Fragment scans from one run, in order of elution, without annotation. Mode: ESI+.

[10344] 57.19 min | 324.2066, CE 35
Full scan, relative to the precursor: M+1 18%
268.218[100]

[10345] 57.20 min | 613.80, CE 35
600.605[23], 596.228[100], 595.399[50], 578.634[22], 577.784[17], 569.187[14], 556.652[11], 555.433[20], 554.125[32], 553.451[7], 551.216[12], 540.985[6], 539.172[8], 517.255[16], 501.728[9], 497.298[7], 468.331[19], 446.386[22], 434.208[6], 427.181[7], 408.430[24], 381.234[40], 375.922[10], 353.671[6], 342.254[7], 341.177[22], 335.120[4], 290.949[8]

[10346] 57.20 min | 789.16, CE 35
771.950[13], 771.084[42], 763.793[27], 757.480[13], 752.976[30], 745.572[11], 742.307[36], 704.892[22], 692.841[6], 603.336[6], 597.607[4], 591.309[11], 589.340[18], 528.479[100], 430.052[16], 390.456[5], 370.370[22]

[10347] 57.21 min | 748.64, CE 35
729.804[17], 720.926[71], 712.075[38], 703.205[28], 700.128[63], 583.440[63], 558.195[21], 533.262[24], 479.189[21], 449.383[55], 373.338[100]

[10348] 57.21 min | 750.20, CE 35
743.246[100], 734.397[30], 714.029[23], 634.800[100], 559.281[70], 555.685[35], 268.159[55]

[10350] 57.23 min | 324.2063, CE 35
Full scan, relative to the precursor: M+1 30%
268.199[100], 212.040[4]

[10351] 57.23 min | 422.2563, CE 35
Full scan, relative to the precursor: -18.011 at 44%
405.263[88], 404.490[100], 403.410[6], 400.064[15], 391.054[39], 387.036[29], 385.119[9], 381.062[31], 376.759[22], 376.120[7], 361.357[4], 354.915[19], 337.377[59], 330.784[24], 314.325[11], 307.026[37], 300.929[4], 293.275[7], 279.269[17], 277.014[17], 275.294[13], 265.189[9], 240.955[22], 231.201[10], 227.016[18], 209.811[6], 203.074[19], 173.118[4]

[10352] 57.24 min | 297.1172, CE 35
280.013[3], 279.015[100], 269.269[2], 260.894[31], 250.991[9], 242.979[28], 239.164[4], 237.082[4], 225.028[9], 220.060[2], 219.272[5], 211.247[3], 209.265[8], 207.025[5], 155.026[3], 133.057[2]

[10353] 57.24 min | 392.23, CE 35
380.444[5], 375.046[19], 374.346[100], 356.963[56], 343.397[22], 331.020[5], 329.060[39], 317.778[6], 295.940[22], 280.204[46], 259.081[6], 239.223[7], 237.244[7], 231.050[13], 219.094[10], 215.084[7], 205.952[17], 171.910[19], 170.972[14], 166.979[82], 164.991[9], 150.088[49], 148.891[26], 133.045[9], 125.056[19], 113.885[5]

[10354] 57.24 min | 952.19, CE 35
909.129[21], 897.490[70], 882.495[100], 863.199[18], 860.231[96], 731.104[21], 530.476[72]

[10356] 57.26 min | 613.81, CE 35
606.605[11], 597.367[32], 596.075[72], 595.413[77], 567.556[30], 555.686[100], 542.197[51], 533.509[33], 482.452[24], 443.221[33], 433.154[13]

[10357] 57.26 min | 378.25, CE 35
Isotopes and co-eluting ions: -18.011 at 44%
361.012[100], 360.082[85], 349.028[11], 347.201[9], 342.988[47], 342.146[12], 334.171[6], 333.309[16], 332.213[12], 329.196[16], 314.360[21], 307.222[19], 298.955[18], 289.177[25], 214.985[7], 211.188[16], 203.189[14], 191.174[6], 183.045[13], 181.135[7], 179.200[18], 166.944[8], 156.980[13], 153.018[8], 150.948[15], 142.920[6], 136.901[10], 123.013[6]

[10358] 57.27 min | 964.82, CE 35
946.777[29], 899.521[58], 888.088[100], 773.549[8], 763.450[19], 743.461[23]

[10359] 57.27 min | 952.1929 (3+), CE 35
1998.901[14], 1992.195[33], 1987.589[59], 1985.135[25], 1983.378[21], 1975.851[28], 1970.481[95], 1968.146[66], 1966.472[57], 1965.758[23], 1963.912[26], 1960.696[31], 1959.261[24], 1952.635[34], 1947.211[31], 1946.320[100], 1935.246[46], 1915.724[12], 1914.435[12], 1908.620[25], 1888.445[13], 1870.978[30], 1864.400[15], 1838.903[21], 1799.738[14], 1332.953[12], 1332.287[18], 1313.182[11]

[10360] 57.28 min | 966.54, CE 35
929.389[76], 902.923[100], 574.127[32], 511.818[7], 357.842[8]

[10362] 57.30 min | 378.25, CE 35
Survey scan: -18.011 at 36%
361.087[100], 360.118[90], 346.907[34], 343.177[21], 342.262[7], 339.004[11], 336.834[6], 331.881[9], 329.108[43], 319.129[6], 311.197[8], 305.174[10], 304.061[9], 291.348[17], 287.901[6], 277.980[5], 272.985[8], 264.275[6], 227.202[19], 215.809[8], 207.151[7], 203.177[5], 185.167[7], 164.963[13], 163.150[9], 151.046[15], 145.024[16], 123.064[14]

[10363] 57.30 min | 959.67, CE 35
941.101[45], 931.536[39], 900.585[10], 897.646[28], 811.588[7], 804.241[100], 668.655[14], 641.648[10], 596.747[17]

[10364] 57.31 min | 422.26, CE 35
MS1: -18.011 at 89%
405.139[90], 404.417[85], 390.718[30], 386.993[97], 383.049[55], 372.703[15], 359.127[21], 355.201[59], 351.176[17], 338.398[74], 337.248[100], 319.276[40], 314.053[14], 311.188[13], 292.094[12], 290.079[28], 281.344[28], 277.218[12], 267.272[16], 256.806[18], 228.766[28], 215.183[20], 213.183[27], 198.924[12], 143.125[31]

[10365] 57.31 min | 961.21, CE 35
943.182[31], 939.171[34], 932.402[28], 931.764[53], 922.333[42], 918.670[44], 916.584[100], 898.779[22], 896.119[43], 884.249[41], 869.240[16], 848.465[88], 841.485[22], 832.766[87], 786.132[28], 743.005[31], 741.879[76], 730.910[12], 669.029[58], 646.235[53], 523.464[100], 354.116[21], 322.316[54]

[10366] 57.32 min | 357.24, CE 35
340.233[3], 339.203[100], 329.973[5], 321.342[12], 315.824[4], 315.007[5], 311.230[4], 295.123[4], 283.011[3], 268.807[4], 267.234[3], 263.260[5], 236.946[4], 175.108[3]

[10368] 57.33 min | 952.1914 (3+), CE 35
1997.149[34], 1995.504[100], 1992.986[16], 1991.798[17], 1986.624[63], 1980.972[78], 1980.336[14], 1977.900[60], 1971.621[19], 1969.172[14], 1967.857[19], 1966.032[16], 1964.489[53], 1961.684[20], 1954.935[56], 1950.397[20], 1948.115[42], 1939.826[30], 1935.190[60], 1928.309[24], 1914.222[49], 1912.880[24], 1901.124[23], 1888.611[18], 1791.599[20], 1332.419[55], 1312.219[15], 913.018[16]

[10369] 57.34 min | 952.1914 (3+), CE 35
1999.382[24], 1998.707[7], 1996.620[24], 1994.858[100], 1993.505[11], 1992.033[10], 1991.162[12], 1982.822[10], 1981.413[27], 1978.954[10], 1977.824[14], 1975.321[27], 1973.014[15], 1970.161[9], 1969.080[6], 1967.263[46], 1963.067[35], 1950.322[8], 1949.584[12], 1947.450[8], 1940.061[13], 1934.367[82], 1919.612[23], 1869.499[7], 1866.506[7], 1836.597[18], 1332.594[13], 912.790[10]

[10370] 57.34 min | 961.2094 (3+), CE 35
1999.973[4], 1998.405[8], 1996.710[7], 1994.584[5], 1992.347[21], 1989.982[6], 1988.276[17], 1980.794[8], 1978.771[22], 1974.834[36], 1974.216[7], 1973.445[9], 1971.063[9], 1968.983[8], 1968.060[7], 1966.436[100], 1964.751[6], 1962.571[5], 1961.937[17], 1959.086[8], 1933.578[7], 1927.505[14], 1918.422[9], 1915.422[7], 1904.962[5], 1868.960[5], 1815.821[5], 865.816[7]

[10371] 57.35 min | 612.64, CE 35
595.466[34], 594.568[100], 568.470[26], 566.055[10], 539.117[10], 529.468[14], 511.823[10], 499.467[10], 469.172[12], 463.206[19], 435.057[13], 381.430[16], 376.416[50], 256.824[12], 253.178[30]

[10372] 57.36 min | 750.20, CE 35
732.407[39], 731.569[34], 729.386[35], 714.215[22], 711.637[100], 668.224[64], 602.740[21], 596.737[16], 588.488[11], 528.045[25], 521.311[17], 451.983[14], 422.186[16]

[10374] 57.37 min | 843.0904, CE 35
828.885[6], 807.174[8], 806.109[27], 804.624[20], 795.912[7], 793.132[100], 741.258[15], 637.313[59], 595.870[36], 509.106[7], 349.882[8], 236.023[12]

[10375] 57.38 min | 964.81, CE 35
943.745[85], 941.143[31], 937.398[31], 934.732[37], 933.677[11], 928.245[13], 902.011[100], 892.053[11], 887.092[50], 868.519[63], 854.367[89], 848.358[20], 766.455[13], 742.704[17], 731.500[48], 692.154[17], 519.049[9]

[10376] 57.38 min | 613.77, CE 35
596.456[36], 594.809[92], 590.973[100], 583.941[42], 566.820[24], 523.856[14], 522.898[33], 500.273[48], 481.200[36], 420.425[32], 410.365[32], 401.248[35], 383.117[85]

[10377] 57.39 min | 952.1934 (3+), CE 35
1999.196[15], 1997.057[8], 1994.428[100], 1990.883[28], 1988.621[14], 1987.347[14], 1986.047[43], 1984.920[27], 1983.448[14], 1982.729[8], 1981.541[12], 1979.714[66], 1978.974[83], 1973.338[42], 1970.966[35], 1968.255[13], 1963.237[59], 1947.390[13], 1942.846[23], 1938.706[43], 1922.333[9], 1919.544[8], 1911.482[29], 1907.273[8], 1903.778[14], 1892.486[65], 1850.617[8], 1332.280[14]

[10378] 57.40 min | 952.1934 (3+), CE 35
1999.074[2], 1998.148[3], 1995.199[7], 1990.450[4], 1986.620[4], 1983.895[15], 1974.389[2], 1971.182[6], 1969.022[3], 1964.591[3], 1963.668[3], 1960.351[4], 1947.767[3], 1943.705[3], 1940.161[100], 1937.393[3], 1934.731[16], 1932.320[6], 1928.620[4], 1918.986[2], 1898.913[10], 1897.832[3], 1880.756[7], 1877.985[6], 1332.834[3], 937.633[3], 913.062[5], 742.427[2]

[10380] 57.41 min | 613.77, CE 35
605.289[77], 596.127[37], 595.082[21], 578.226[29], 577.148[32], 567.807[13], 558.895[11], 555.496[100], 524.333[11], 523.711[63], 514.614[12], 513.446[22], 470.430[12], 455.091[20], 427.834[27], 416.480[33], 381.150[25], 370.351[39], 369.299[37], 296.304[16]

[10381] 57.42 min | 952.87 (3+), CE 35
1984.680[18], 1980.222[36], 1975.941[37], 1974.157[42], 1969.693[22], 1964.564[21], 1962.163[46], 1957.008[38], 1956.213[14], 1954.534[100], 1951.078[28], 1943.333[28], 1940.109[36], 1934.918[47], 1934.142[29], 1932.161[28], 1929.685[32], 1918.331[44], 1908.994[25], 1907.897[30], 1857.802[23], 1806.428[16], 1797.520[23], 1756.518[41], 1332.826[24], 1312.714[26], 1207.851[17], 913.201[37]

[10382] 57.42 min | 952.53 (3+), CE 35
1999.962[16], 1993.148[96], 1991.657[15], 1989.758[15], 1988.053[27], 1984.157[12], 1977.095[100], 1975.152[13], 1974.367[36], 1973.277[11], 1967.369[89], 1963.221[21], 1962.556[47], 1961.357[36], 1958.568[15], 1953.367[11], 1936.890[52], 1935.073[24], 1929.336[30], 1927.438[43], 1910.555[21], 1900.711[9], 1897.760[26], 1873.876[35], 1871.677[12], 1824.957[23], 1312.197[13], 913.108[16]

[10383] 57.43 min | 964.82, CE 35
951.696[15], 937.780[43], 935.053[27], 931.776[60], 928.937[100], 916.294[22], 901.588[88], 882.558[48], 863.977[36], 851.711[66], 786.560[28], 763.156[10], 743.480[12], 438.972[10], 422.074[10]

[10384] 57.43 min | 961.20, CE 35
934.156[30], 921.656[100], 902.901[13], 900.005[9], 898.553[14], 897.743[32], 894.394[15], 884.517[16], 874.499[8], 865.606[11], 817.718[4], 808.979[12], 794.800[6], 742.433[19], 730.956[3], 712.527[3], 710.885[6], 654.556[6], 632.651[10], 625.021[3], 439.521[5], 395.244[12], 355.838[9], 343.193[11], 258.211[4]

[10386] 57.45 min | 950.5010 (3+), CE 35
1997.822[51], 1993.598[8], 1991.768[79], 1989.385[7], 1987.297[9], 1982.485[62], 1973.713[16], 1972.672[28], 1969.982[37], 1969.161[42], 1968.279[16], 1966.430[15], 1962.777[7], 1953.253[12], 1942.405[100], 1938.543[7], 1936.839[9], 1932.647[6], 1929.247[9], 1926.416[26], 1923.077[21], 1921.800[11], 1912.859[39], 1875.176[26], 1872.947[28], 1871.240[8], 1832.930[37], 761.442[7]

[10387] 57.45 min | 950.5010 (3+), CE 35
1999.355[25], 1997.513[15], 1996.625[79], 1994.922[17], 1992.463[100], 1991.484[90], 1988.772[11], 1986.484[24], 1982.880[31], 1974.208[9], 1970.935[5], 1970.094[17], 1955.278[5], 1950.455[18], 1948.927[7], 1948.042[5], 1943.922[17], 1928.536[20], 1927.381[6], 1898.519[6], 1877.155[4], 1754.189[7], 1332.763[10], 1015.934[4], 1007.733[4], 934.050[6], 914.175[4], 913.177[13]

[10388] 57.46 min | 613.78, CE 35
596.247[61], 595.617[81], 578.111[88], 567.341[61], 566.430[74], 555.472[86], 545.975[19], 513.399[58], 498.406[60], 493.773[67], 450.198[98], 425.230[19], 405.045[64], 329.777[42], 327.062[26], 297.809[89], 290.211[37], 277.241[59], 253.987[100]

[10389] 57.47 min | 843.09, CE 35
822.343[68], 801.881[53], 792.185[39], 790.847[19], 788.807[20], 784.376[100], 775.239[71], 770.399[16], 699.744[9], 693.057[34], 592.323[12], 550.530[24], 544.486[17]

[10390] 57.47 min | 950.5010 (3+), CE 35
1994.744[34], 1993.797[9], 1992.752[12], 1989.441[48], 1985.517[19], 1984.413[7], 1981.589[50], 1979.227[9], 1978.141[15], 1977.220[100], 1976.541[7], 1973.143[11], 1972.243[14], 1970.723[20], 1969.145[6], 1944.416[9], 1942.115[7], 1940.030[15], 1939.136[12], 1934.539[87], 1931.964[6], 1911.578[13], 1903.415[65], 1881.503[19], 1877.997[13], 1871.789[11], 1861.387[8], 990.562[9]

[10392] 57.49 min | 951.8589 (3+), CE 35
1999.121[23], 1997.234[49], 1994.070[16], 1991.974[10], 1989.168[16], 1987.687[11], 1986.658[5], 1985.700[20], 1982.659[8], 1981.142[9], 1980.308[100], 1977.731[26], 1974.765[10], 1971.161[10], 1969.559[28], 1968.541[11], 1966.662[14], 1961.114[13], 1952.685[55], 1948.507[9], 1936.576[10], 1920.584[7], 1901.199[7], 1877.822[8], 1867.668[17], 1833.821[5], 1813.411[8], 1014.320[16]

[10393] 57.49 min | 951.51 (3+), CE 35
1999.282[54], 1995.152[26], 1992.270[27], 1991.115[20], 1988.273[100], 1987.361[31], 1985.573[75], 1984.337[37], 1983.210[32], 1975.736[50], 1972.650[60], 1971.509[23], 1968.905[28], 1967.783[20], 1962.754[39], 1954.913[35], 1952.279[74], 1951.292[33], 1949.635[46], 1948.761[83], 1944.245[20], 1936.153[23], 1933.424[52], 1919.349[28], 1908.807[31], 1858.703[42], 1844.701[22], 847.525[35]

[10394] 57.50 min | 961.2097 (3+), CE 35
1997.673[51], 1996.180[100], 1994.420[47], 1993.270[66], 1990.157[47], 1989.429[46], 1985.791[49], 1980.514[16], 1978.300[20], 1977.423[14], 1975.791[15], 1974.866[19], 1970.566[13], 1967.928[22], 1963.398[70], 1954.642[39], 1940.054[16], 1921.564[38], 1919.560[16], 1914.780[30], 1913.502[75], 1912.481[74], 1866.824[72], 1220.778[39], 992.272[14], 921.946[42], 884.387[14], 865.784[16]

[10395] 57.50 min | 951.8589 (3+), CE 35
1995.201[25], 1992.652[28], 1981.766[22], 1980.872[11], 1979.583[3], 1978.852[5], 1977.788[100], 1973.916[6], 1968.160[37], 1966.378[3], 1960.337[4], 1951.593[4], 1938.791[7], 1930.040[6], 1926.019[5], 1924.520[3], 1917.054[3], 1903.982[5], 1886.642[8], 1883.502[5], 1868.696[16], 1848.888[3], 1333.352[9], 1332.705[7], 1112.397[3], 1101.908[4], 1042.985[3], 913.073[5]

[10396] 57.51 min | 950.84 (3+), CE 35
1999.388[61], 1996.641[18], 1994.671[56], 1993.982[24], 1991.890[17], 1990.429[10], 1989.281[9], 1987.578[10], 1983.530[64], 1980.509[29], 1978.736[15], 1978.050[17], 1972.738[26], 1956.804[100], 1953.158[21], 1951.272[13], 1949.279[17], 1934.436[13], 1931.219[17], 1927.028[41], 1919.894[22], 1912.532[29], 1907.175[13], 1882.388[17], 1877.754[25], 1839.452[13], 1829.933[11], 1723.085[16]

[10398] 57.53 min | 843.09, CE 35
824.972[82], 798.846[47], 662.895[100], 615.732[94], 480.094[46], 357.047[29]

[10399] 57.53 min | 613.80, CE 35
597.421[23], 596.358[7], 595.489[100], 579.206[22], 561.077[15], 553.506[7], 533.838[75], 417.126[17], 405.243[8], 334.833[11], 331.073[24], 264.947[11]

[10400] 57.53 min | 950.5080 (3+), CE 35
1996.749[4], 1992.950[15], 1990.282[2], 1989.671[55], 1988.820[9], 1987.168[6], 1984.261[4], 1983.252[18], 1981.059[9], 1979.131[12], 1977.435[16], 1973.486[3], 1972.754[5], 1971.236[100], 1967.554[16], 1962.913[2], 1959.468[24], 1957.232[5], 1950.855[3], 1935.309[4], 1932.092[3], 1931.173[17], 1926.947[3], 1917.801[2], 1910.998[3], 1884.708[3], 900.985[3], 897.040[2]

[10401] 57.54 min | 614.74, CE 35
596.751[77], 596.075[100], 591.490[48], 578.877[17], 577.688[19], 573.307[15], 561.196[21], 556.723[13], 554.125[15], 551.499[17], 542.463[9], 541.149[53], 529.560[18], 485.351[11], 478.181[9], 444.201[31], 443.026[100], 441.139[7], 436.987[16], 423.734[50], 385.081[5], 383.044[25], 346.357[12], 309.005[6]

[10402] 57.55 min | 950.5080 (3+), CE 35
1999.873[4], 1996.782[62], 1993.879[41], 1992.470[7], 1978.143[29], 1976.955[31], 1975.589[55], 1972.669[6], 1966.356[9], 1963.378[100], 1960.952[22], 1958.149[9], 1951.568[22], 1934.352[17], 1927.756[34], 1918.868[6], 1918.062[32], 1913.090[6], 1904.149[12], 1891.094[4], 1890.023[4], 1879.417[4], 1875.955[4], 1856.995[4], 1749.108[4], 971.490[4], 901.587[7], 898.068[4]

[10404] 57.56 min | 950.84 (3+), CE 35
1999.476[15], 1995.307[23], 1991.630[30], 1989.260[42], 1983.623[39], 1982.796[31], 1981.244[27], 1977.546[22], 1974.594[93], 1973.786[14], 1970.150[21], 1969.319[17], 1968.120[17], 1964.445[100], 1961.070[35], 1957.796[39], 1952.234[13], 1944.675[15], 1942.835[15], 1941.348[51], 1937.740[14], 1936.668[16], 1928.208[15], 1908.089[16], 1894.311[25], 1877.957[16], 1054.601[14], 1003.175[18]

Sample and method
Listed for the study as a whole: food metagenome, blank sample
MS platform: LTQ-FT (Thermo Fisher Scientific)
Sample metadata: food: Lactic acid bacteria beverages; organism: food metagenome
Project: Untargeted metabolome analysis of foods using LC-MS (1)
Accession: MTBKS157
